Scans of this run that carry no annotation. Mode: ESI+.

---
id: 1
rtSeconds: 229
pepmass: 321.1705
mass_to_charge: [319.151, 319.227, 319.192, 123.043, 283.145, 118.096, 106.039, 304.197, 127.081, 181.087]
y: [10000, 9887, 7779, 5087, 5030, 4913, 4445, 4328, 4094, 3742]

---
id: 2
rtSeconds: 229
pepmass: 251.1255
mass_to_charge: [118.088, 233.274, 233.170, 94.991, 91.059, 193.142, 169.112, 235.148, 149.064, 228.978]
y: [10000, 3836, 3513, 3296, 3134, 3027, 2810, 2810, 2702, 2702]

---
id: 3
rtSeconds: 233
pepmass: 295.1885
mass_to_charge: [293.173, 279.224, 293.201, 209.113, 251.134, 160.085, 277.232, 241.097, 293.139, 97.060]
y: [10000, 7426, 7125, 6968, 5760, 5684, 5684, 5229, 5229, 5154]

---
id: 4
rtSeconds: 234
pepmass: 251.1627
mass_to_charge: [251.162, 159.082, 230.255, 220.062, 120.086, 234.150, 178.112, 205.040, 192.135, 197.011]
y: [10000, 1057, 883, 781, 767, 738, 724, 724, 709, 709]

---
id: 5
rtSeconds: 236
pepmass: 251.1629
mass_to_charge: [251.159, 233.153, 120.091, 191.074, 186.009, 190.136, 209.127, 213.122, 137.093, 237.101]
y: [10000, 1293, 1129, 1115, 966, 921, 773, 758, 714, 684]

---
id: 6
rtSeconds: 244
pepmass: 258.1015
mass_to_charge: [164.079, 163.071, 105.037, 160.991, 105.011, 99.085, 240.101, 215.027, 197.092, 240.133]
y: [10000, 8335, 6118, 3638, 2891, 2048, 2024, 1976, 1735, 1735]

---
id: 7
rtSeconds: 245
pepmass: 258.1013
mass_to_charge: [164.082, 163.075, 215.019, 197.005, 105.036, 239.126, 179.002, 240.131, 240.206, 191.057]
y: [10000, 7832, 5342, 3850, 3264, 3245, 3093, 2754, 1906, 1698]

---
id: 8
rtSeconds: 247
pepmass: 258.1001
mass_to_charge: [258.103, 163.076, 215.025, 164.080, 105.034, 240.129, 240.195, 160.994, 117.093, 197.010]
y: [10000, 9883, 9229, 6772, 6528, 6270, 5122, 4292, 3625, 3613]

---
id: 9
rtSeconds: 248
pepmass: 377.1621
mass_to_charge: [295.086, 258.100, 258.080, 160.994, 375.133, 189.115, 105.030, 277.074, 375.245, 275.102]
y: [10000, 7539, 4922, 4636, 3059, 3027, 2649, 2493, 2429, 2272]

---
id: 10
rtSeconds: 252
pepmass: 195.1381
mass_to_charge: [195.141, 177.133, 121.097, 136.109, 91.057, 139.042, 159.107, 177.099, 109.013, 125.063]
y: [10000, 5044, 2375, 1936, 1613, 1613, 1554, 1495, 1437, 1290]

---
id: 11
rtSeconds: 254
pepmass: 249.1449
mass_to_charge: [249.145, 214.092, 173.034, 202.150, 209.074, 232.117, 173.082, 167.042, 213.107, 124.093]
y: [10000, 1017, 944, 782, 752, 737, 679, 634, 605, 561]

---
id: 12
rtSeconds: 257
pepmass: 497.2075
mass_to_charge: [259.093, 261.109, 260.100, 262.113, 495.263]
y: [10000, 9248, 1818, 1295, 411]

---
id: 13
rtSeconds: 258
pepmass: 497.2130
mass_to_charge: [261.109, 259.094, 497.206, 262.114, 437.183, 117.069, 377.151, 495.243, 362.178, 114.064]
y: [10000, 3923, 1422, 892, 534, 517, 504, 488, 475, 434]

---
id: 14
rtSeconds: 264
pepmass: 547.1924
mass_to_charge: [337.106, 338.107, 233.078, 261.108, 545.372, 545.254, 335.179, 545.320, 425.258]
y: [10000, 1720, 1147, 681, 526, 433, 429, 396, 305]

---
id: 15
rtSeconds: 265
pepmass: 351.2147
mass_to_charge: [351.211, 349.194, 211.086, 239.169, 232.085, 152.106, 161.129, 201.160, 223.140, 169.103]
y: [10000, 2396, 557, 520, 466, 460, 442, 435, 387, 375]

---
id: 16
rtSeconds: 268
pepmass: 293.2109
mass_to_charge: [291.202, 193.131, 274.167, 277.188, 93.075, 175.155, 183.119, 109.032, 124.034, 147.124]
y: [10000, 7482, 7151, 6259, 5773, 5773, 5608, 4878, 4878, 4716]

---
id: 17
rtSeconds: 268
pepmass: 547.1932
mass_to_charge: [337.105, 338.110, 233.085, 351.214, 307.147, 545.340, 545.220, 308.186, 262.104, 233.025]
y: [10000, 1290, 1100, 1019, 736, 651, 440, 410, 389, 385]

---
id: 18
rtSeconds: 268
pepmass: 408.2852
mass_to_charge: [114.066, 406.295, 295.226, 408.285, 277.221, 388.285, 194.146, 115.064, 94.071, 139.082]
y: [10000, 3044, 2961, 2585, 1599, 941, 911, 803, 773, 757]

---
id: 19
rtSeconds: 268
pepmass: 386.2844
mass_to_charge: [230.142, 386.287, 184.133, 384.237, 367.218, 384.276, 212.130, 229.119, 183.099, 384.300]
y: [10000, 5303, 2705, 2295, 1957, 1763, 1522, 1425, 1316, 1305]

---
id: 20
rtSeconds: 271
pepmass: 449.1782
mass_to_charge: [449.177, 447.251, 245.135, 429.251, 333.080, 259.160, 227.126, 241.140, 182.084, 294.186]
y: [10000, 1111, 992, 973, 544, 526, 459, 432, 414, 384]

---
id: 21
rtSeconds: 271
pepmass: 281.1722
mass_to_charge: [281.170, 213.070, 223.078, 169.093, 217.147, 227.048, 97.052, 220.138, 213.195, 85.116]
y: [10000, 1184, 873, 828, 793, 724, 690, 667, 644, 632]

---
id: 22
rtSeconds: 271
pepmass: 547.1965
mass_to_charge: [337.102, 233.083, 338.113, 234.086, 349.209, 275.129, 249.146, 545.328, 335.186, 237.096]
y: [10000, 1337, 1333, 671, 600, 574, 499, 499, 468, 402]

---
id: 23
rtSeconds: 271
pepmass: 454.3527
mass_to_charge: [454.351, 213.118, 261.103, 128.149, 279.231, 452.302, 213.243, 132.103, 227.130, 230.173]
y: [10000, 2028, 1907, 1561, 1411, 1411, 1321, 1246, 1231, 1201]

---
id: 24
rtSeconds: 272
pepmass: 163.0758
mass_to_charge: [163.078, 105.034, 82.076, 107.009, 159.980]
y: [10000, 4026, 649, 260, 182]

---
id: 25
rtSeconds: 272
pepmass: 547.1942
mass_to_charge: [337.104, 338.114, 233.081, 545.298, 261.109, 307.191, 335.192, 337.008, 502.311]
y: [10000, 1586, 1305, 584, 535, 467, 399, 381, 367]

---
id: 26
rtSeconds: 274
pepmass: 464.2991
mass_to_charge: [170.082, 169.075, 464.299, 171.088, 364.212, 462.259, 237.071, 168.061, 149.057, 387.212]
y: [10000, 4395, 3848, 2318, 1746, 1694, 1503, 1376, 1299, 1261]

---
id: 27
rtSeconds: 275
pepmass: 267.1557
mass_to_charge: [267.155, 251.202, 249.151, 151.154, 265.225, 206.110, 95.092, 213.216, 234.008, 127.104]
y: [10000, 2076, 1616, 819, 786, 673, 651, 583, 583, 573]

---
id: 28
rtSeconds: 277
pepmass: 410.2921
mass_to_charge: [114.068, 408.240, 295.223, 393.245, 121.062, 391.215, 105.070, 391.098, 100.058, 105.041]
y: [10000, 6613, 5457, 5258, 3467, 3345, 3307, 3187, 2909, 2909]

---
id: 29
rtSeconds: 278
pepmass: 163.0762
mass_to_charge: [163.078, 105.035, 106.037, 145.125, 123.048, 107.068, 146.059]
y: [10000, 2817, 980, 685, 555, 533, 490]

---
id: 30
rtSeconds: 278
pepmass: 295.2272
mass_to_charge: [277.210, 278.221, 137.097, 259.204, 279.228, 171.095, 235.138, 123.119, 260.210, 175.108]
y: [10000, 4116, 3203, 2485, 2233, 2097, 2097, 1980, 1805, 1768]

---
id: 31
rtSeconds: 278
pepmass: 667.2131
mass_to_charge: [337.105, 353.093, 338.105, 353.235, 352.222, 351.222, 354.103, 354.050, 365.134, 665.317]
y: [10000, 7949, 2302, 2180, 1949, 1917, 1895, 1707, 1652, 1388]

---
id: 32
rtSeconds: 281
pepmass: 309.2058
mass_to_charge: [193.130, 293.215, 275.166, 307.147, 263.092, 171.117, 275.207, 307.190, 133.099, 165.131]
y: [10000, 9343, 8314, 8314, 7357, 6546, 6251, 6179, 5884, 5812]

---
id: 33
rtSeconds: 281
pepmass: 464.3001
mass_to_charge: [170.080, 169.076, 464.305, 277.217, 168.073, 171.087, 292.188, 462.301, 134.028, 365.215]
y: [10000, 8110, 4353, 4307, 3357, 2417, 1981, 1947, 1523, 1523]

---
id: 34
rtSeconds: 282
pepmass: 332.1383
mass_to_charge: [165.056, 149.060, 189.111, 166.055, 295.224, 105.036, 150.064, 121.029, 313.184, 171.102]
y: [10000, 9243, 2610, 807, 759, 735, 721, 704, 600, 597]

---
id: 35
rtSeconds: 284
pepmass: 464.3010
mass_to_charge: [170.081, 169.079, 464.297, 168.071, 462.278, 364.214, 121.089, 151.117, 462.228, 278.207]
y: [10000, 5153, 4932, 4405, 2878, 2178, 2116, 2051, 1877, 1765]

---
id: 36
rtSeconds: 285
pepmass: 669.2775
mass_to_charge: [669.268, 609.260, 337.108, 549.237, 610.258, 489.214, 365.131, 549.206, 227.144, 429.182]
y: [10000, 2615, 1564, 1526, 1338, 1276, 1226, 1169, 1132, 857]

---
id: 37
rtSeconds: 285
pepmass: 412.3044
mass_to_charge: [412.299, 410.291, 118.090, 189.117, 295.217, 277.219, 410.250, 251.168, 227.131, 161.130]
y: [10000, 3062, 2886, 2563, 2275, 1940, 1875, 1666, 1587, 1490]

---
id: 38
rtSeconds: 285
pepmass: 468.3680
mass_to_charge: [468.362, 261.112, 227.130, 453.249, 466.302, 158.119, 170.084, 172.131, 233.082, 245.149]
y: [10000, 4653, 2366, 1371, 1300, 1176, 1150, 1066, 1039, 1000]

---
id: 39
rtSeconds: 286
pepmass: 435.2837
mass_to_charge: [435.284, 433.254, 137.046, 139.046, 433.220, 433.289, 417.260, 418.250, 125.094, 171.093]
y: [10000, 1661, 1232, 1038, 921, 921, 640, 557, 467, 381]

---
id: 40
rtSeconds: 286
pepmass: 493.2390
mass_to_charge: [493.237, 491.304, 491.231, 473.251, 183.098, 197.121, 399.237, 151.083, 293.199, 156.040]
y: [10000, 1675, 1103, 829, 741, 701, 628, 620, 620, 588]

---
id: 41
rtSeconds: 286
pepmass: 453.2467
mass_to_charge: [453.245, 451.252, 283.204, 451.182, 451.352, 95.083, 233.086, 352.260, 307.245, 223.123]
y: [10000, 3474, 1687, 1675, 1340, 1141, 1092, 1017, 931, 906]

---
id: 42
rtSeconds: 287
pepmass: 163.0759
mass_to_charge: [163.076, 105.035]
y: [10000, 2524]

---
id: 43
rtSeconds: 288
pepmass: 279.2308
mass_to_charge: [95.090, 121.098, 277.223, 195.137, 261.185, 277.174, 109.090, 209.150, 261.217, 105.039]
y: [10000, 10000, 9913, 9148, 8888, 8806, 7949, 7781, 7520, 7179]

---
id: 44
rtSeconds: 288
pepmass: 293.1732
mass_to_charge: [277.212, 277.189, 275.192, 111.080, 133.083, 291.203, 121.070, 249.141, 147.119, 276.195]
y: [10000, 9260, 9124, 6420, 6215, 6215, 5677, 5270, 5202, 5000]

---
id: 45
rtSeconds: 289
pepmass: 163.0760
mass_to_charge: [163.078, 105.037, 101.096, 107.079]
y: [10000, 1638, 527, 345]

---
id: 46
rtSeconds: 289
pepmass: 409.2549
mass_to_charge: [409.256, 281.142, 295.220, 389.232, 407.279, 232.995, 383.185, 365.117, 253.190, 139.115]
y: [10000, 2122, 1470, 1332, 1290, 1276, 1221, 1124, 1110, 1082]

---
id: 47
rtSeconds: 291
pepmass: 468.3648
mass_to_charge: [468.366, 312.217, 172.135, 158.119, 261.113, 313.223, 466.281, 466.314, 269.134, 140.109]
y: [10000, 1901, 767, 707, 599, 525, 422, 342, 334, 323]

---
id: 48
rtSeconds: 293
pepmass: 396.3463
mass_to_charge: [396.349, 128.143, 100.116, 394.219, 333.200, 359.251, 379.248, 243.186, 234.070, 311.199]
y: [10000, 1324, 918, 328, 304, 293, 283, 252, 248, 242]

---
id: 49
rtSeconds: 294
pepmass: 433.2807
mass_to_charge: [433.274, 137.046, 415.285, 415.264, 431.196, 431.257, 414.269, 411.209, 136.055, 113.093]
y: [10000, 4492, 1953, 1377, 1321, 1135, 986, 977, 856, 772]

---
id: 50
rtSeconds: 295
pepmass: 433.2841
mass_to_charge: [433.282, 137.049, 431.255, 415.267, 136.059, 332.218, 138.047, 397.252, 137.134, 431.157]
y: [10000, 3696, 2184, 1602, 1283, 940, 916, 813, 773, 701]

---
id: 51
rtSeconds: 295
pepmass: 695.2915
mass_to_charge: [351.210, 635.245, 635.281, 253.161, 383.223, 381.192, 383.192, 337.106, 379.202, 335.160]
y: [10000, 9607, 9517, 6633, 5013, 4923, 4113, 4084, 4023, 3933]

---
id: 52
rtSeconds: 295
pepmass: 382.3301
mass_to_charge: [382.329, 365.240, 291.192, 365.333, 366.236, 226.173, 234.094, 203.068, 365.383, 187.111]
y: [10000, 4211, 3801, 3218, 2208, 1451, 1388, 1246, 1230, 1199]

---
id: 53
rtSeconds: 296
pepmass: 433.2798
mass_to_charge: [433.280, 137.048, 415.263, 416.267, 233.077, 136.057, 137.018, 138.051, 416.233, 297.244]
y: [10000, 6821, 2688, 840, 641, 623, 601, 511, 492, 402]

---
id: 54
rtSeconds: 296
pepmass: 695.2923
mass_to_charge: [695.282, 635.257, 337.099, 575.250, 383.227, 351.218, 253.155, 351.191, 381.233, 351.242]
y: [10000, 2158, 1946, 1792, 1467, 1348, 1305, 1100, 1024, 1007]

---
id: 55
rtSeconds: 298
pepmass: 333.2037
mass_to_charge: [149.059, 333.200, 331.187, 331.146, 279.237, 150.056, 243.213, 289.128, 189.118, 171.089]
y: [10000, 5801, 2195, 812, 797, 753, 746, 710, 644, 615]

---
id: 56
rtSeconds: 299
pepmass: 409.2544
mass_to_charge: [409.258, 407.224, 99.042, 407.324, 391.217, 392.143, 145.089, 149.054, 228.147, 269.132]
y: [10000, 826, 449, 402, 370, 276, 258, 251, 251, 251]

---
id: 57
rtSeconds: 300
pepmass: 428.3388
mass_to_charge: [272.186, 408.340, 426.362, 148.065, 426.284, 409.347, 240.238, 426.325, 132.102, 93.073]
y: [10000, 4778, 3743, 3718, 3398, 3103, 2856, 2561, 2389, 2316]

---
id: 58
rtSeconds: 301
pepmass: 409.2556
mass_to_charge: [409.258, 407.239, 407.260, 407.200, 376.292, 261.211, 233.077, 269.145, 141.050, 259.131]
y: [10000, 927, 782, 771, 544, 533, 518, 482, 420, 388]

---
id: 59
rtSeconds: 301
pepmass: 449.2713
mass_to_charge: [449.275, 153.041, 447.242, 233.061, 447.288, 189.105, 434.299, 279.224, 306.132, 132.106]
y: [10000, 9956, 6929, 5615, 4912, 4211, 4036, 3508, 2939, 2896]

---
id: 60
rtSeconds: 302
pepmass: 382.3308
mass_to_charge: [382.327, 198.221, 380.106, 226.179, 280.152, 158.120, 198.191, 279.236, 363.310, 104.065]
y: [10000, 6099, 2556, 1639, 795, 759, 751, 716, 659, 637]

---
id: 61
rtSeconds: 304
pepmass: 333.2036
mass_to_charge: [333.201, 149.062, 315.214, 257.100, 150.063, 148.990, 279.227, 151.055, 295.235, 331.201]
y: [10000, 4443, 1747, 920, 901, 762, 706, 660, 660, 632]

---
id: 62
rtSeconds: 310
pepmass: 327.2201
mass_to_charge: [293.215, 235.202, 153.132, 327.224, 310.211, 309.202, 147.116, 291.193, 153.089, 91.055]
y: [10000, 3401, 2847, 2515, 2495, 2440, 2200, 2089, 1959, 1904]

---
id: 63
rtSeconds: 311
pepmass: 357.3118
mass_to_charge: [357.313, 163.073, 355.277, 129.106, 355.242, 294.277, 355.170, 341.235, 179.065, 279.148]
y: [10000, 4841, 2000, 1794, 1757, 1626, 1626, 1608, 1477, 1458]

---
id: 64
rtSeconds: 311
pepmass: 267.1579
mass_to_charge: [267.154, 193.123, 123.073, 125.096, 251.193, 249.135, 127.081, 165.092, 153.127, 265.181]
y: [10000, 1409, 1317, 1256, 1225, 1179, 965, 965, 903, 873]

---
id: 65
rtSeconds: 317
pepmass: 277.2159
mass_to_charge: [243.217, 121.099, 249.183, 260.240, 261.226, 137.080, 213.167, 106.077, 81.069, 119.083]
y: [10000, 7757, 7435, 7119, 6797, 6400, 5840, 5518, 5279, 4879]

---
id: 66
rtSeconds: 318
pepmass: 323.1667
mass_to_charge: [323.162, 321.201, 133.068, 321.118, 307.187, 291.136, 245.180, 321.071, 176.042, 308.180]
y: [10000, 3752, 3115, 3057, 2399, 1837, 1760, 1760, 1664, 1566]

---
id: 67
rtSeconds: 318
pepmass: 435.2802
mass_to_charge: [435.274, 433.261, 137.047, 433.227, 433.167, 249.133, 417.331, 163.070, 121.040, 233.083]
y: [10000, 3220, 2861, 2729, 2467, 2241, 2072, 1826, 1694, 1506]

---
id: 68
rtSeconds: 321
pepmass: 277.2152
mass_to_charge: [277.212, 259.207, 114.092, 164.151, 261.176, 131.073, 231.226, 163.114, 149.029, 91.048]
y: [10000, 2031, 1935, 1763, 1456, 1399, 1399, 1379, 1342, 1322]

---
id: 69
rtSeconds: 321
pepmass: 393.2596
mass_to_charge: [393.261, 391.244, 233.074, 391.215, 351.189, 391.188, 353.209, 136.054, 224.169, 331.157]
y: [10000, 932, 829, 788, 726, 726, 665, 624, 548, 528]

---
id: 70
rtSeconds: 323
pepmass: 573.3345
mass_to_charge: [337.106, 261.109, 365.135, 335.219, 338.108, 262.107, 333.212, 557.323, 571.254, 336.208]
y: [10000, 8394, 3066, 2854, 1725, 1113, 1028, 867, 795, 790]

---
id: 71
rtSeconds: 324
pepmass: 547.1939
mass_to_charge: [337.106, 338.106, 545.344, 227.130, 334.096, 149.057, 189.119, 233.079, 237.196, 227.066]
y: [10000, 1792, 858, 696, 677, 645, 638, 638, 638, 587]

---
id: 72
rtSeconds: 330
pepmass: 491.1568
mass_to_charge: [334.093, 149.064, 475.106, 105.035, 160.983, 371.077, 215.020, 149.040, 345.066, 96.079]
y: [10000, 4646, 4436, 3369, 2285, 2256, 2151, 1954, 1699, 1624]

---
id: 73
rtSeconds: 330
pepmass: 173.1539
mass_to_charge: [121.085, 85.074, 158.092, 105.063, 112.106, 155.098, 153.133, 103.075]
y: [10000, 7820, 7585, 6898, 6668, 5517, 4598, 4483]

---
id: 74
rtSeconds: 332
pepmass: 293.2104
mass_to_charge: [293.207, 277.217, 81.067, 275.209, 277.186, 139.111, 177.121, 135.121, 174.110, 231.213]
y: [10000, 728, 547, 503, 492, 342, 327, 303, 303, 299]

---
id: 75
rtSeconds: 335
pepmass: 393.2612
mass_to_charge: [393.258, 391.246, 163.072, 95.051, 391.206, 184.030, 359.246, 167.085, 278.163, 290.990]
y: [10000, 1477, 803, 427, 381, 349, 330, 316, 307, 307]

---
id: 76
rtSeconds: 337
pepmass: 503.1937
mass_to_charge: [149.058, 293.101, 215.135, 337.117, 501.294, 173.136, 193.088, 233.077, 501.248, 150.067]
y: [10000, 4800, 4048, 3584, 3474, 3408, 3408, 3030, 2522, 2412]

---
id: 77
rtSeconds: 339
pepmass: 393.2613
mass_to_charge: [393.260, 391.246, 391.190, 105.037, 93.069, 195.125, 305.254, 245.049, 164.112]
y: [10000, 9668, 911, 493, 374, 338, 338, 314, 294]

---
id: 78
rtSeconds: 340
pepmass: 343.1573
mass_to_charge: [163.076, 105.034, 164.082, 163.045, 175.095, 277.210, 291.227, 284.173, 99.080, 298.256]
y: [10000, 2932, 1851, 947, 947, 829, 687, 637, 611, 611]

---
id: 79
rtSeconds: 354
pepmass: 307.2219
mass_to_charge: [307.221, 291.207, 305.251, 178.126, 194.081, 111.109, 173.143, 165.068, 290.240, 289.183]
y: [10000, 1711, 1475, 1458, 1271, 1254, 1169, 1152, 1152, 1068]

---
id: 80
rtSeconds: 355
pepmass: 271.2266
mass_to_charge: [217.200, 252.203, 241.110, 123.117, 235.189, 125.099, 194.128, 179.127, 121.104, 218.199]
y: [10000, 6668, 6209, 5951, 5425, 5163, 4314, 3922, 3858, 3791]

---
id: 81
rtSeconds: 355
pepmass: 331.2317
mass_to_charge: [149.056, 313.218, 150.051, 271.232, 279.239, 159.117, 295.224, 271.077, 107.077, 261.078]
y: [10000, 4912, 2213, 1951, 1586, 1550, 1306, 1272, 1237, 1219]

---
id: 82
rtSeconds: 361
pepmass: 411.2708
mass_to_charge: [411.271, 281.136, 282.143, 241.102, 393.260, 409.249, 281.087, 169.052, 130.044, 280.174]
y: [10000, 9277, 1648, 886, 844, 682, 632, 555, 520, 512]

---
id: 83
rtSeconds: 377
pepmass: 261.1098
mass_to_charge: [261.111, 245.236, 97.069, 95.052, 127.111, 107.090, 163.091, 257.070, 244.211, 217.176]
y: [10000, 547, 301, 283, 274, 260, 247, 233, 220, 211]

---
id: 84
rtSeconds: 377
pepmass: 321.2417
mass_to_charge: [319.223, 303.236, 123.047, 221.153, 109.103, 99.084, 203.141, 273.214, 138.129, 198.150]
y: [10000, 1759, 1627, 1392, 1260, 997, 997, 971, 932, 932]

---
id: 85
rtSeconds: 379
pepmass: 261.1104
mass_to_charge: [261.111, 245.226, 201.182, 148.076, 99.042, 81.885, 137.068, 191.100, 199.134, 175.145]
y: [10000, 1190, 341, 296, 284, 264, 260, 260, 256, 235]

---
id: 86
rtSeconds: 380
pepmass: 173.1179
mass_to_charge: [173.120, 155.103, 109.098, 109.080, 122.024, 155.871]
y: [10000, 5020, 3882, 2152, 1646, 1013]

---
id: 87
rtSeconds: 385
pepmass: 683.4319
mass_to_charge: [683.430, 386.289, 366.135, 389.214, 365.136, 337.105, 319.224, 133.088, 369.169, 681.441]
y: [10000, 1899, 971, 811, 682, 614, 534, 479, 437, 420]

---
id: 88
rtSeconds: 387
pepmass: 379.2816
mass_to_charge: [379.280, 377.266, 167.077, 377.305, 363.300, 159.111, 273.191, 109.075, 178.919, 196.116]
y: [10000, 198, 170, 153, 83, 75, 72, 69, 68, 67]

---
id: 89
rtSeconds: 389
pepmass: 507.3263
mass_to_charge: [507.329, 133.088, 177.113, 392.264, 95.087, 505.298, 207.095, 315.293, 505.361, 421.362]
y: [10000, 1266, 1113, 743, 635, 522, 496, 491, 446, 419]

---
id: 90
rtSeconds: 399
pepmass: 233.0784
mass_to_charge: [77.057, 163.940]
y: [10000, 3965]

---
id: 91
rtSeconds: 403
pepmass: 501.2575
mass_to_charge: [501.258, 215.041, 499.352, 399.186, 445.193, 453.269, 443.340, 371.127, 499.386, 389.135]
y: [10000, 867, 593, 542, 536, 477, 435, 398, 359, 341]

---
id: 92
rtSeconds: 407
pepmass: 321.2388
mass_to_charge: [321.238, 145.086, 303.215, 161.087, 305.251, 160.084, 281.232, 319.231, 89.029, 263.269]
y: [10000, 1123, 793, 454, 434, 389, 384, 354, 349, 334]

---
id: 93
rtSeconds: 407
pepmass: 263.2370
mass_to_charge: [263.234, 95.089, 245.225, 165.168, 203.182, 77.038, 244.219, 109.103, 113.094, 163.151]
y: [10000, 1935, 1907, 1191, 687, 638, 638, 610, 610, 610]

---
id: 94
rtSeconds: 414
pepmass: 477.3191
mass_to_charge: [207.101, 477.321, 335.220, 247.131, 208.103, 336.216, 183.105, 167.070, 475.303, 283.180]
y: [10000, 7393, 6758, 3264, 2010, 1168, 1083, 1023, 908, 848]

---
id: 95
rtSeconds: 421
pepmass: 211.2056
mass_to_charge: [149.061, 95.083, 105.032, 81.072, 83.082, 109.098, 110.053, 137.132, 123.116, 85.097]
y: [10000, 6447, 6074, 4465, 3058, 2893, 2769, 2562, 2438, 2315]

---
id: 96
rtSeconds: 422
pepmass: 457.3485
mass_to_charge: [457.351, 455.329, 327.157, 148.044, 309.131, 177.155, 187.133, 313.249, 347.075, 312.174]
y: [10000, 401, 319, 275, 268, 259, 259, 256, 253, 249]

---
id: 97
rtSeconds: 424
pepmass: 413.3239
mass_to_charge: [413.320, 148.065, 233.093, 395.366, 135.119, 255.188, 130.058, 411.350, 84.050, 411.234]
y: [10000, 1151, 554, 428, 365, 358, 325, 275, 242, 242]

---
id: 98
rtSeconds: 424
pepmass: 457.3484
mass_to_charge: [457.351, 455.359, 211.138, 207.075, 201.128, 227.114, 423.328, 205.159, 353.170, 307.127]
y: [10000, 722, 501, 486, 406, 406, 396, 381, 376, 366]

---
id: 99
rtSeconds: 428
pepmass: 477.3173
mass_to_charge: [235.132, 221.114, 335.215, 207.102, 477.315, 183.099, 311.182, 319.225, 167.070, 123.078]
y: [10000, 8745, 8359, 6665, 6255, 4495, 4360, 4265, 2559, 2299]

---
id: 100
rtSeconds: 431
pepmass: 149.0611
mass_to_charge: [149.060, 105.034]
y: [10000, 1809]

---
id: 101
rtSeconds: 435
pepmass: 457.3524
mass_to_charge: [457.351, 455.356, 439.355, 439.329, 95.090, 191.184, 271.153, 107.072, 455.262, 165.132]
y: [10000, 4973, 1779, 1439, 1151, 1089, 925, 905, 822, 812]

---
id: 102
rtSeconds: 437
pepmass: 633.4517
mass_to_charge: [633.452, 631.443, 631.419, 335.218, 337.105, 354.304, 630.433, 319.224, 349.263, 336.213]
y: [10000, 3452, 2717, 2322, 1687, 1448, 1060, 967, 875, 774]

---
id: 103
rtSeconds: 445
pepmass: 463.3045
mass_to_charge: [463.308, 375.212, 461.325, 445.253, 461.285, 461.374, 446.303, 342.294, 175.151, 167.106]
y: [10000, 6035, 5176, 3325, 3303, 2534, 1938, 1763, 1718, 1696]

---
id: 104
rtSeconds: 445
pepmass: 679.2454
mass_to_charge: [365.138, 337.104, 366.138, 677.418, 365.076, 367.274, 677.468, 338.112, 338.100, 335.236]
y: [10000, 4714, 2532, 1102, 1038, 779, 779, 757, 753, 534]

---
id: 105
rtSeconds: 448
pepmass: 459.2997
mass_to_charge: [199.025, 217.034, 329.161, 273.102, 385.224, 457.340, 127.041, 385.189, 255.089, 330.161]
y: [10000, 5220, 5034, 4790, 2681, 2559, 1753, 1519, 1274, 1193]

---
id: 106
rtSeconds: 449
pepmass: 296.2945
mass_to_charge: [296.293, 277.220, 189.102, 128.105, 97.105, 184.177, 280.226, 149.126, 194.148, 159.118]
y: [10000, 1184, 735, 515, 445, 421, 370, 351, 351, 346]

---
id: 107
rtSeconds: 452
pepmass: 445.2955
mass_to_charge: [301.213, 302.213, 443.314, 443.335, 315.102, 427.339, 445.294, 389.155, 429.367, 303.219]
y: [10000, 2152, 1938, 1652, 1454, 1049, 922, 898, 858, 778]

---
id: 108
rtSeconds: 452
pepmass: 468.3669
mass_to_charge: [338.304, 154.121, 466.383, 189.059, 169.087, 448.339, 300.271, 165.132, 110.024, 259.198]
y: [10000, 5610, 3367, 3103, 3037, 3003, 2905, 2705, 2410, 2377]

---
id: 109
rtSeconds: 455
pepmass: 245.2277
mass_to_charge: [175.148, 163.152, 93.073, 122.109, 95.088, 189.164, 162.134, 243.197, 206.141, 124.083]
y: [10000, 8875, 6020, 5715, 5410, 5305, 4895, 4080, 3980, 2653]

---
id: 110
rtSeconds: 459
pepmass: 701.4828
mass_to_charge: [701.477, 337.094, 306.077, 333.205, 699.413, 699.456, 377.248, 335.209, 319.038, 485.177]
y: [10000, 480, 319, 260, 260, 260, 238, 233, 225, 214]

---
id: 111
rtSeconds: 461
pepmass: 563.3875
mass_to_charge: [207.138, 563.395, 298.138, 251.123, 267.155, 266.153, 165.088, 409.258, 208.142, 208.108]
y: [10000, 7173, 6504, 4497, 4080, 3013, 2786, 2155, 1993, 1731]

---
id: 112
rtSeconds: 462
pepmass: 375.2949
mass_to_charge: [137.065, 119.054, 375.290, 149.057, 138.067, 195.123, 93.074, 95.092, 201.150, 330.176]
y: [10000, 7324, 2634, 1125, 1085, 985, 684, 623, 623, 613]

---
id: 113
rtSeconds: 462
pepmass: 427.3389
mass_to_charge: [427.338, 166.089, 188.089, 425.306, 425.357, 177.171, 409.373, 407.231, 240.221, 261.182]
y: [10000, 2859, 1891, 1429, 1335, 837, 837, 753, 715, 706]

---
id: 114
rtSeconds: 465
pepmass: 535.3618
mass_to_charge: [535.360, 533.343, 533.380, 335.218, 519.373, 253.101, 532.367, 230.234, 307.267, 95.076]
y: [10000, 1733, 1267, 296, 296, 272, 264, 253, 245, 218]

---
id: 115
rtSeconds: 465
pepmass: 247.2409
mass_to_charge: [124.086, 93.071, 189.110, 177.167, 135.116, 95.093, 124.053, 165.115, 206.128, 109.084]
y: [10000, 5250, 3269, 3119, 3020, 2922, 2823, 2673, 2476, 2080]

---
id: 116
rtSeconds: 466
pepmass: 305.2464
mass_to_charge: [305.250, 211.212, 145.087, 287.203, 117.884, 265.247, 303.278, 263.203, 182.016]
y: [10000, 1035, 930, 772, 632, 491, 456, 386, 316]

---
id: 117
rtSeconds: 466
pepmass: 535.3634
mass_to_charge: [533.341, 533.373, 533.299, 325.203, 371.102, 397.346, 532.399, 180.107, 262.215, 517.368]
y: [10000, 4036, 3608, 2812, 2812, 2690, 2507, 2416, 2385, 2172]

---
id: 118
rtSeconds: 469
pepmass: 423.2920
mass_to_charge: [423.286, 180.990, 421.278, 293.094, 421.347, 265.202, 421.232, 123.116, 161.084, 161.129]
y: [10000, 2534, 1503, 958, 770, 742, 742, 695, 648, 648]

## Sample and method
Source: Homo sapiens
Mass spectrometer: maXis
Run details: method: reverse phase C18, positive ESI, maXis II; material: skin swab; treatment: decomposition of donor body outdoors; extract: 80% methanol; clinical group: deceased
Project: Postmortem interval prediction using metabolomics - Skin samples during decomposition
